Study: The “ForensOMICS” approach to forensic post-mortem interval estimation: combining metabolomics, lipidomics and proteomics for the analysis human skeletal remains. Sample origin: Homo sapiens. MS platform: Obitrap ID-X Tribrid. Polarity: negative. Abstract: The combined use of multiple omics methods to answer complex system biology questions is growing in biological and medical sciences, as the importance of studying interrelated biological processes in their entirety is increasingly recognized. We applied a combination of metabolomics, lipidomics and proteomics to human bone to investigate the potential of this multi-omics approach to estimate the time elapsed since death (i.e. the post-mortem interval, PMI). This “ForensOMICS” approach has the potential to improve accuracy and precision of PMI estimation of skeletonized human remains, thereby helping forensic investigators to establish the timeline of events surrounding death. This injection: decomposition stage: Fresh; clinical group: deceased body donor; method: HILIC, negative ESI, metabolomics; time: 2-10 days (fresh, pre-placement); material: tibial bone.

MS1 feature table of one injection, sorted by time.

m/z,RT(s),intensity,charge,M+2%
441.268,111,4.5e4,-,-
588.895,111,2.7e5,-,-
468.895,111,2.2e5,-,-
536.882,111,1.9e5,-,-
551.197,111,1.9e5,-,-
400.907,111,1.8e5,-,-
431.201,111,1.5e5,-,-
787.077,111,1.0e5,-,-
383.228,111,1.0e5,-,-
605.083,111,8.8e4,-,-
710.453,111,8.5e4,-,-
443.286,111,8.2e4,-,-
613.319,111,6.3e4,-,-
446.904,111,6.2e4,-,-
565.127,111,5.2e4,-,-
738.483,111,4.6e4,-,-
656.883,112,1.5e5,-,-
672.856,112,8.7e4,-,-
681.423,112,8.4e4,-,-
425.275,112,7.6e4,-,-
583.344,112,7.4e4,-,-
432.266,112,7.0e4,-,-
598.135,112,6.9e4,-,-
580.323,112,6.7e4,1,-
385.244,112,6.6e4,-,-
808.830,112,5.8e4,-,-
727.327,112,5.5e4,-,-
644.444,112,5.5e4,-,-
453.924,112,5.4e4,-,-
470.297,112,5.0e4,-,-
403.208,112,5.0e4,-,-
493.278,112,4.9e4,-,-
398.227,112,8.4e4,-,-
724.870,112,8.4e4,-,-
387.260,112,8.2e4,-,-
499.188,112,7.9e4,-,-
585.361,112,7.3e4,-,-
624.368,112,5.7e4,-,-
415.290,112,5.5e4,-,-
373.244,112,5.2e4,-,-
